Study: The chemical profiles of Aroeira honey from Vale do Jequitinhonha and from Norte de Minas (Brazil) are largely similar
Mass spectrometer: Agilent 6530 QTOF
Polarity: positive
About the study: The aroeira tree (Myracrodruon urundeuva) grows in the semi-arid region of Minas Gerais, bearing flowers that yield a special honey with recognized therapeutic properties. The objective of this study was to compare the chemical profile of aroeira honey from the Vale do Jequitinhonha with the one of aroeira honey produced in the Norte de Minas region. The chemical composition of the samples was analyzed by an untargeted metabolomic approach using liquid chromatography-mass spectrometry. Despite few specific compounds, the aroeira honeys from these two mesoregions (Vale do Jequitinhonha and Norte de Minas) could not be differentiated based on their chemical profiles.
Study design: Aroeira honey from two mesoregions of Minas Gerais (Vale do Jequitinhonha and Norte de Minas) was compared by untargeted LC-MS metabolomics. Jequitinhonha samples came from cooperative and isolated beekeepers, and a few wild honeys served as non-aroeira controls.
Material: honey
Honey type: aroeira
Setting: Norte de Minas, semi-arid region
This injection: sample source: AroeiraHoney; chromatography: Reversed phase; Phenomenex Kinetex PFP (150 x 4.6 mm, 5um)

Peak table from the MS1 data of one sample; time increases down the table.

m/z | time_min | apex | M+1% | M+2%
459.158 | 11.18 | 1.2e3 | - | -
347.202 | 11.18 | 1.1e3 | - | -
362.217 | 11.18 | 2.4e3 | - | -
268.064 | 11.18 | 1.5e3 | - | -
301.195 | 11.18 | 1.5e3 | - | -
241.108 | 11.18 | 1.2e3 | - | -
548.326 | 11.18 | 1.1e3 | - | -
169.123 | 11.18 | 1.0e3 | - | -
483.176 | 11.19 | 2.2e3 | - | -
459.164 | 11.19 | 1.4e3 | - | -
269.135 | 11.19 | 1.2e3 | - | -
311.146 | 11.19 | 1.1e3 | - | -
331.173 | 11.19 | 1.1e3 | - | -
160.079 | 11.19 | 1.1e3 | - | -
162.110 | 11.19 | 9.9e2 | - | -
305.064 | 11.20 | 2.0e3 | - | -
105.071 | 11.20 | 1.8e3 | - | -
153.091 | 11.20 | 1.8e3 | - | -
123.116 | 11.20 | 1.6e3 | - | -
160.991 | 11.21 | 3.3e3 | - | -
251.089 | 11.21 | 2.4e3 | - | -
229.142 | 11.21 | 1.6e3 | - | -
105.036 | 11.21 | 1.2e3 | - | -
127.038 | 11.21 | 1.2e3 | - | -
165.091 | 11.22 | 1.9e3 | - | -
150.127 | 11.22 | 1.7e3 | - | -
372.170 | 11.22 | 1.1e3 | - | -
350.107 | 11.22 | 1.1e3 | - | -
209.156 | 11.22 | 9.5e2 | - | -
182.190 | 11.23 | 1.8e3 | - | -
333.152 | 11.23 | 3.4e3 | - | -
111.090 | 11.23 | 1.3e3 | - | -
133.101 | 11.23 | 1.2e3 | - | -
477.824 | 11.23 | 1.1e3 | - | -
267.114 | 11.23 | 9.2e2 | - | -
489.167 | 11.24 | 1.1e3 | - | -
335.145 | 11.24 | 1.0e3 | - | -
371.167 | 11.25 | 2.3e3 | - | -
133.927 | 11.25 | 1.8e3 | - | -
268.066 | 11.25 | 1.2e3 | - | -
279.116 | 11.25 | 1.1e3 | - | -
245.079 | 11.26 | 1.7e3 | - | -
114.092 | 11.26 | 1.2e3 | - | -
261.043 | 11.26 | 1.1e3 | - | -
143.060 | 11.26 | 9.8e2 | - | -
135.044 | 11.27 | 1.6e3 | - | -
382.148 | 11.27 | 1.1e3 | - | -
211.067 | 11.28 | 1.7e3 | - | -
274.176 | 11.28 | 1.2e3 | - | -
265.026 | 11.28 | 1.1e3 | - | -
144.046 | 11.28 | 1.1e3 | - | -
195.099 | 11.28 | 1.1e3 | - | -
353.307 | 11.28 | 9.5e2 | - | -
109.102 | 11.29 | 3.6e3 | 15 | -
239.125 | 11.29 | 2.3e3 | - | -
253.104 | 11.29 | 2.1e3 | - | -
215.128 | 11.29 | 1.2e3 | - | -
308.090 | 11.29 | 1.2e3 | - | -
352.101 | 11.29 | 1.1e3 | - | -
273.221 | 11.29 | 9.6e2 | - | -
269.062 | 11.29 | 9.6e2 | - | -
397.149 | 11.29 | 2.2e3 | - | -
186.147 | 11.29 | 1.2e3 | - | -
179.070 | 11.29 | 1.1e3 | - | -
348.085 | 11.30 | 1.6e3 | - | -
265.022 | 11.30 | 1.3e3 | - | -
211.131 | 11.31 | 1.1e3 | - | -
109.075 | 11.32 | 1.8e3 | - | -
110.072 | 11.32 | 9.2e2 | - | -
267.119 | 11.33 | 3.1e3 | - | -
271.151 | 11.33 | 1.6e3 | - | -
162.112 | 11.33 | 1.2e3 | - | -
317.119 | 11.33 | 1.1e3 | - | -
143.063 | 11.33 | 1.1e3 | - | -
158.997 | 11.33 | 9.9e2 | - | -
112.956 | 11.34 | 1.7e3 | - | -
299.110 | 11.34 | 1.6e3 | - | -
181.122 | 11.34 | 1.0e3 | - | -
221.118 | 11.34 | 9.2e2 | - | -
136.075 | 11.34 | 9.2e2 | - | -
271.153 | 11.34 | 2.1e3 | - | -
286.144 | 11.34 | 1.9e3 | - | -
365.108 | 11.34 | 1.2e3 | - | -
277.069 | 11.34 | 1.2e3 | - | -
273.103 | 11.34 | 1.1e3 | - | -
243.940 | 11.34 | 1.0e3 | - | -
417.206 | 11.34 | 9.2e2 | - | -
449.792 | 11.35 | 1.6e3 | - | -
141.092 | 11.35 | 1.6e3 | - | -
135.117 | 11.35 | 1.4e3 | - | -
289.126 | 11.35 | 1.2e3 | - | -
195.098 | 11.35 | 9.8e2 | - | -
133.063 | 11.35 | 9.7e2 | - | -
362.191 | 11.36 | 3.4e3 | 46 | -
335.102 | 11.36 | 3.3e3 | - | -
409.181 | 11.36 | 1.6e3 | - | -
268.062 | 11.36 | 1.4e3 | - | -
116.929 | 11.36 | 1.0e3 | - | -
701.394 | 11.37 | 1.7e3 | - | -
370.176 | 11.37 | 1.0e3 | - | -
388.164 | 11.38 | 2.2e3 | - | -
109.028 | 11.38 | 9.2e2 | - | -
393.189 | 11.39 | 2.6e3 | - | -
369.063 | 11.39 | 1.5e3 | - | -
247.087 | 11.39 | 1.4e3 | - | -
133.101 | 11.39 | 1.3e3 | - | -
139.112 | 11.39 | 2.5e3 | - | -
420.202 | 11.39 | 2.1e3 | - | -
191.002 | 11.39 | 1.6e3 | - | -
233.073 | 11.39 | 1.3e3 | - | -
311.144 | 11.39 | 1.3e3 | - | -
467.187 | 11.39 | 1.2e3 | - | -
250.077 | 11.39 | 1.2e3 | - | -
287.016 | 11.39 | 1.1e3 | - | -
271.093 | 11.39 | 1.1e3 | - | -
324.971 | 11.39 | 9.5e2 | - | -
264.055 | 11.40 | 3.4e3 | - | -
333.151 | 11.40 | 3.3e3 | - | -
249.146 | 11.40 | 3.0e3 | - | -
387.053 | 11.40 | 2.6e3 | - | -
363.112 | 11.40 | 1.9e3 | - | -
483.171 | 11.40 | 1.8e3 | - | -
198.127 | 11.40 | 1.7e3 | - | -
348.127 | 11.40 | 1.6e3 | - | -
377.088 | 11.40 | 1.6e3 | - | -
213.044 | 11.40 | 1.3e3 | - | -
240.993 | 11.40 | 1.3e3 | - | -
147.983 | 11.40 | 1.2e3 | - | -
273.003 | 11.40 | 1.2e3 | - | -
455.032 | 11.40 | 1.1e3 | - | -
223.096 | 11.40 | 1.1e3 | - | -
105.036 | 11.40 | 1.1e3 | - | -
313.177 | 11.40 | 1.0e3 | - | -
243.117 | 11.40 | 9.9e2 | - | -
223.027 | 11.40 | 9.6e2 | - | -
302.995 | 11.41 | 3.7e3 | - | -
255.120 | 11.41 | 3.5e3 | - | -
597.310 | 11.41 | 3.0e3 | - | -
537.143 | 11.41 | 2.8e3 | - | -
225.016 | 11.41 | 2.2e3 | - | -
367.143 | 11.41 | 2.1e3 | - | -
220.026 | 11.41 | 2.0e3 | - | -
232.067 | 11.41 | 1.7e3 | - | -
163.007 | 11.41 | 1.7e3 | - | -
177.994 | 11.41 | 1.6e3 | - | -
385.079 | 11.41 | 1.6e3 | - | -
427.102 | 11.41 | 1.6e3 | - | -
107.049 | 11.41 | 1.6e3 | - | -
167.035 | 11.41 | 1.5e3 | - | -
227.012 | 11.41 | 1.5e3 | - | -
194.120 | 11.41 | 1.4e3 | - | -
217.105 | 11.41 | 1.2e3 | - | -
123.044 | 11.41 | 1.2e3 | - | -
413.180 | 11.41 | 1.2e3 | - | -
309.126 | 11.41 | 9.9e2 | - | -
108.057 | 11.42 | 3.0e3 | - | -
254.115 | 11.42 | 3.0e3 | - | -
210.968 | 11.42 | 2.8e3 | - | -
130.065 | 11.42 | 2.5e3 | - | -
331.107 | 11.42 | 1.9e3 | - | -
221.067 | 11.42 | 1.9e3 | - | -
429.159 | 11.42 | 1.7e3 | - | -
149.095 | 11.42 | 1.7e3 | - | -
385.083 | 11.42 | 1.5e3 | - | -
161.026 | 11.42 | 1.5e3 | - | -
389.120 | 11.42 | 1.4e3 | - | -
277.103 | 11.42 | 1.3e3 | - | -
239.088 | 11.42 | 1.2e3 | - | -
209.116 | 11.42 | 1.2e3 | - | -
117.990 | 11.42 | 1.2e3 | - | -
245.076 | 11.42 | 1.2e3 | - | -
189.126 | 11.42 | 1.1e3 | - | -
261.044 | 11.42 | 1.1e3 | - | -
237.112 | 11.42 | 1.0e3 | - | -
193.049 | 11.42 | 9.6e2 | - | -
193.016 | 11.43 | 2.3e3 | - | -
252.025 | 11.43 | 2.0e3 | - | -
217.037 | 11.43 | 1.9e3 | - | -
303.147 | 11.43 | 1.9e3 | - | -
179.000 | 11.43 | 1.8e3 | - | -
262.976 | 11.43 | 1.4e3 | - | -
266.099 | 11.43 | 1.4e3 | - | -
174.090 | 11.43 | 1.2e3 | - | -
317.191 | 11.43 | 1.1e3 | - | -
431.171 | 11.43 | 1.0e3 | - | -
138.097 | 11.43 | 9.8e2 | - | -
315.156 | 11.44 | 2.9e3 | - | -
245.112 | 11.44 | 1.8e3 | - | -
313.172 | 11.44 | 1.3e3 | - | -
165.056 | 11.44 | 1.3e3 | - | -
305.098 | 11.44 | 1.0e3 | - | -
259.086 | 11.44 | 9.9e2 | - | -
265.098 | 11.45 | 3.0e3 | - | -
393.298 | 11.45 | 2.3e3 | - | -
153.138 | 11.45 | 9.9e2 | - | -
137.097 | 11.46 | 2.7e3 | - | -
100.957 | 11.46 | 1.9e3 | - | -
339.229 | 11.46 | 1.5e3 | - | -
352.098 | 11.46 | 1.3e3 | - | -
372.173 | 11.46 | 1.1e3 | - | -
159.082 | 11.47 | 1.8e3 | - | -
122.130 | 11.47 | 1.1e3 | - | -
273.166 | 11.48 | 1.6e3 | - | -
151.075 | 11.48 | 1.5e3 | - | -
119.086 | 11.48 | 1.1e3 | - | -
138.100 | 11.48 | 9.9e2 | - | -
473.827 | 11.48 | 9.5e2 | - | -
144.045 | 11.49 | 1.2e3 | - | -
143.062 | 11.49 | 1.0e3 | - | -
270.088 | 11.50 | 1.6e3 | - | -
376.138 | 11.50 | 1.3e3 | - | -
317.157 | 11.50 | 1.3e3 | - | -
449.787 | 11.50 | 1.3e3 | - | -
198.126 | 11.50 | 1.7e3 | - | -
261.131 | 11.50 | 1.4e3 | - | -
116.931 | 11.50 | 1.3e3 | - | -
350.103 | 11.50 | 1.2e3 | - | -
172.038 | 11.50 | 1.1e3 | - | -
170.999 | 11.50 | 9.4e2 | - | -
283.144 | 11.51 | 2.5e3 | - | -
235.096 | 11.51 | 1.7e3 | - | -
395.207 | 11.51 | 1.3e3 | - | -
122.128 | 11.51 | 1.2e3 | - | -
217.108 | 11.51 | 9.9e2 | - | -
373.183 | 11.51 | 9.5e2 | - | -
369.063 | 11.52 | 1.5e3 | - | -
163.112 | 11.52 | 1.2e3 | - | -
363.113 | 11.52 | 1.2e3 | - | -
144.101 | 11.52 | 1.2e3 | - | -
163.074 | 11.53 | 2.1e3 | - | -
186.147 | 11.53 | 1.3e3 | - | -
339.145 | 11.53 | 1.0e3 | - | -
134.096 | 11.53 | 1.0e3 | - | -
216.977 | 11.53 | 9.7e2 | - | -
333.154 | 11.54 | 3.1e3 | - | -
240.139 | 11.54 | 1.7e3 | - | -
331.110 | 11.54 | 1.6e3 | - | -
392.188 | 11.54 | 1.4e3 | - | -
410.174 | 11.54 | 1.4e3 | - | -
248.132 | 11.54 | 1.2e3 | - | -
239.088 | 11.54 | 1.1e3 | - | -
163.117 | 11.54 | 1.1e3 | - | -
130.121 | 11.54 | 9.4e2 | - | -
235.092 | 11.55 | 2.7e3 | - | -
331.105 | 11.55 | 1.6e3 | - | -
296.129 | 11.55 | 1.5e3 | - | -
150.126 | 11.55 | 1.4e3 | - | -
352.095 | 11.55 | 1.3e3 | - | -
282.110 | 11.55 | 1.2e3 | - | -
149.092 | 11.55 | 1.2e3 | - | -
321.127 | 11.55 | 1.1e3 | - | -
745.417 | 11.55 | 1.1e3 | - | -
126.949 | 11.55 | 9.2e2 | - | -
268.131 | 11.56 | 3.4e3 | - | -
171.149 | 11.56 | 3.0e3 | - | -
384.203 | 11.56 | 2.7e3 | - | -
297.130 | 11.56 | 1.4e3 | - | -
195.121 | 11.56 | 1.1e3 | - | -
381.189 | 11.56 | 1.1e3 | - | -
140.010 | 11.56 | 9.8e2 | - | -
295.114 | 11.56 | 9.6e2 | - | -
267.119 | 11.56 | 3.7e3 | - | -
249.042 | 11.56 | 3.2e3 | - | -
185.116 | 11.56 | 3.1e3 | - | -
407.123 | 11.56 | 2.2e3 | - | -
269.133 | 11.56 | 1.8e3 | - | -
300.160 | 11.56 | 1.7e3 | - | -
311.012 | 11.56 | 1.6e3 | - | -
489.234 | 11.56 | 1.4e3 | - | -
231.051 | 11.56 | 1.4e3 | - | -
336.117 | 11.56 | 1.2e3 | - | -
441.297 | 11.56 | 1.2e3 | - | -
241.034 | 11.56 | 9.4e2 | - | -
459.128 | 11.57 | 2.3e3 | - | -
505.211 | 11.57 | 2.3e3 | - | -
153.022 | 11.57 | 2.2e3 | - | -
157.122 | 11.57 | 2.1e3 | - | -
609.259 | 11.57 | 1.9e3 | - | -
422.172 | 11.57 | 1.9e3 | - | -
249.145 | 11.57 | 1.7e3 | - | -
309.125 | 11.57 | 1.4e3 | - | -
213.080 | 11.57 | 1.4e3 | - | -
611.261 | 11.57 | 1.2e3 | - | -
443.156 | 11.57 | 1.2e3 | - | -
117.069 | 11.57 | 1.2e3 | - | -
349.183 | 11.57 | 1.2e3 | - | -
277.100 | 11.57 | 1.1e3 | - | -
253.107 | 11.57 | 1.1e3 | - | -
389.109 | 11.57 | 1.0e3 | - | -
419.163 | 11.57 | 1.0e3 | - | -
481.112 | 11.57 | 1.0e3 | - | -
382.146 | 11.57 | 1.0e3 | - | -
265.104 | 11.57 | 9.7e2 | - | -
663.193 | 11.57 | 9.1e2 | - | -
603.269 | 11.58 | 3.7e3 | 39 | -
153.091 | 11.58 | 2.8e3 | - | -
171.102 | 11.58 | 2.6e3 | - | -
393.192 | 11.58 | 2.6e3 | - | -
610.265 | 11.58 | 1.9e3 | - | -
475.098 | 11.58 | 1.5e3 | - | -
465.142 | 11.58 | 1.3e3 | - | -
439.157 | 11.58 | 1.2e3 | - | -
279.090 | 11.58 | 1.2e3 | - | -
641.217 | 11.58 | 1.0e3 | - | -
152.016 | 11.58 | 1.0e3 | - | -
195.067 | 11.58 | 9.7e2 | - | -
535.122 | 11.58 | 9.2e2 | - | -
257.135 | 11.59 | 3.2e3 | - | -
387.189 | 11.59 | 2.0e3 | - | -
244.190 | 11.59 | 1.8e3 | - | -
453.118 | 11.59 | 1.5e3 | - | -
135.080 | 11.60 | 2.2e3 | - | -
129.102 | 11.60 | 2.0e3 | - | -
252.108 | 11.60 | 1.8e3 | - | -
303.144 | 11.60 | 1.7e3 | - | -
194.072 | 11.60 | 1.2e3 | - | -
383.147 | 11.60 | 1.1e3 | - | -
153.137 | 11.60 | 1.0e3 | - | -
120.080 | 11.61 | 2.1e3 | - | -
365.104 | 11.61 | 1.7e3 | - | -
361.152 | 11.61 | 1.2e3 | - | -
137.963 | 11.61 | 1.0e3 | - | -
286.097 | 11.61 | 9.8e2 | - | -
641.336 | 11.61 | 2.3e3 | 39 | -
241.122 | 11.61 | 1.7e3 | - | -
136.112 | 11.61 | 1.6e3 | - | -
447.796 | 11.61 | 1.0e3 | - | -
207.032 | 11.61 | 9.5e2 | - | -
257.130 | 11.62 | 3.4e3 | - | -
229.141 | 11.62 | 2.6e3 | - | -
271.115 | 11.62 | 1.6e3 | - | -
297.112 | 11.62 | 1.6e3 | - | -
281.100 | 11.62 | 1.5e3 | - | -
245.078 | 11.62 | 1.4e3 | - | -
281.134 | 11.62 | 1.0e3 | - | -
149.055 | 11.63 | 2.3e3 | - | -
373.184 | 11.63 | 2.2e3 | - | -
268.066 | 11.63 | 2.0e3 | - | -
383.193 | 11.63 | 1.2e3 | - | -
345.151 | 11.64 | 1.3e3 | - | -
251.127 | 11.64 | 1.2e3 | - | -
223.094 | 11.64 | 9.4e2 | - | -
217.079 | 11.65 | 1.7e3 | - | -
308.089 | 11.65 | 1.5e3 | - | -
190.088 | 11.65 | 1.2e3 | - | -
293.171 | 11.65 | 1.1e3 | - | -
221.113 | 11.65 | 1.1e3 | - | -
223.131 | 11.66 | 3.5e3 | - | -
181.056 | 11.66 | 1.4e3 | - | -
170.995 | 11.66 | 1.0e3 | - | -
112.970 | 11.66 | 9.5e2 | - | -
155.107 | 11.66 | 9.1e2 | - | -
227.125 | 11.66 | 3.6e3 | 21 | -
281.044 | 11.66 | 1.2e3 | - | -
133.100 | 11.67 | 1.8e3 | - | -
303.148 | 11.67 | 1.7e3 | - | -
237.109 | 11.67 | 1.2e3 | - | -
532.296 | 11.67 | 1.1e3 | - | -
217.105 | 11.67 | 1.1e3 | - | -
289.093 | 11.67 | 9.4e2 | - | -
205.085 | 11.67 | 9.1e2 | - | -
265.023 | 11.68 | 1.3e3 | - | -
261.135 | 11.68 | 1.0e3 | - | -
295.187 | 11.68 | 1.0e3 | - | -
243.120 | 11.69 | 2.3e3 | - | -
241.943 | 11.69 | 2.3e3 | - | -
268.064 | 11.69 | 1.8e3 | - | -
337.121 | 11.69 | 1.5e3 | - | -
261.103 | 11.69 | 1.5e3 | - | -
331.169 | 11.69 | 1.3e3 | - | -
209.112 | 11.69 | 1.3e3 | - | -
213.078 | 11.69 | 1.1e3 | - | -
207.032 | 11.69 | 1.0e3 | - | -
349.176 | 11.69 | 1.0e3 | - | -
383.184 | 11.69 | 9.4e2 | - | -
286.141 | 11.69 | 9.1e2 | - | -
141.957 | 11.70 | 1.1e3 | - | -
124.110 | 11.70 | 9.6e2 | - | -
297.240 | 11.71 | 2.3e3 | 31 | -
353.097 | 11.71 | 1.3e3 | - | -
353.303 | 11.71 | 1.1e3 | - | -
133.064 | 11.71 | 1.1e3 | - | -
446.797 | 11.71 | 1.0e3 | - | -
450.211 | 11.71 | 9.2e2 | - | -
144.103 | 11.71 | 9.1e2 | - | -
406.218 | 11.72 | 3.7e3 | 41 | -
233.074 | 11.72 | 1.8e3 | - | -
133.927 | 11.72 | 1.6e3 | - | -
151.112 | 11.72 | 1.5e3 | - | -
432.189 | 11.72 | 1.2e3 | - | -
263.127 | 11.72 | 1.0e3 | - | -
361.220 | 11.72 | 9.6e2 | - | -
410.152 | 11.72 | 1.6e3 | - | -
130.066 | 11.72 | 1.5e3 | - | -
221.117 | 11.72 | 1.3e3 | - | -
445.797 | 11.73 | 2.8e3 | - | -
279.158 | 11.73 | 1.7e3 | - | -
305.153 | 11.73 | 1.1e3 | - | -
239.125 | 11.73 | 1.0e3 | - | -
207.139 | 11.73 | 9.8e2 | - | -
